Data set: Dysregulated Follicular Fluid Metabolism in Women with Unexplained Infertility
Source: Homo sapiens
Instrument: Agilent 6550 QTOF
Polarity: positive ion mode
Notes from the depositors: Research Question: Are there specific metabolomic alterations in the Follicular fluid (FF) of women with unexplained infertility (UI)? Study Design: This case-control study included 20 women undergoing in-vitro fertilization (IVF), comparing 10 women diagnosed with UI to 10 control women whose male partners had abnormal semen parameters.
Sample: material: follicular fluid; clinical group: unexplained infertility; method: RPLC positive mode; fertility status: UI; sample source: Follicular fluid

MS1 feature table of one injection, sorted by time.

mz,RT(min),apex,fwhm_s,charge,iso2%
383.3272,12.40,5.8e3,277,-,-
407.2979,12.40,5.1e3,76,-,-
790.8670,12.40,3.9e3,11,-,-
327.2972,12.40,3.2e3,285,-,-
844.6733,12.40,2.1e3,42,-,-
531.4035,12.44,1.2e4,80,1,-
804.6907,12.44,7.7e3,104,1,-
263.0795,12.44,5.8e3,41,-,-
235.1673,12.44,3.2e3,26,-,-
263.2351,12.44,3.1e3,29,-,-
394.2865,12.44,2.7e3,66,-,-
531.4967,12.44,2.3e3,19,-,-
906.7257,12.48,1.5e4,59,-,-
284.2928,12.48,8.4e3,83,-,-
964.8961,12.48,7.7e3,23,1,-
398.2383,12.48,7.3e3,43,-,-
882.7283,12.48,6.3e3,54,-,-
675.6711,12.48,4.4e3,249,-,-
714.6093,12.48,3.8e3,67,-,-
894.6886,12.48,3.4e3,70,-,-
232.0739,12.48,3.3e3,277,-,-
279.2297,12.48,2.9e3,61,-,-
930.7284,12.48,2.7e3,41,-,-
871.6924,12.48,2.3e3,45,-,-
756.5489,12.48,2.2e3,28,-,-
663.4493,12.55,1.8e4,277,1,-
742.6422,12.55,1.6e4,88,1,31
704.6285,12.55,1.4e4,72,1,23
321.3128,12.55,8.5e3,276,1,-
443.2297,12.55,7.2e3,174,-,-
390.3547,12.55,5.9e3,64,-,-
121.0284,12.55,4.4e3,293,-,-
986.9168,12.55,3.7e3,28,1,-
358.9773,12.55,3.5e3,242,-,-
536.5724,12.55,3.2e3,49,-,-
716.6272,12.60,8.8e3,95,1,-
256.2614,12.60,4.3e3,285,-,-
366.3701,12.60,4.1e3,273,-,-
327.2497,12.60,3.2e3,73,-,-
475.2934,12.60,2.4e3,27,-,-
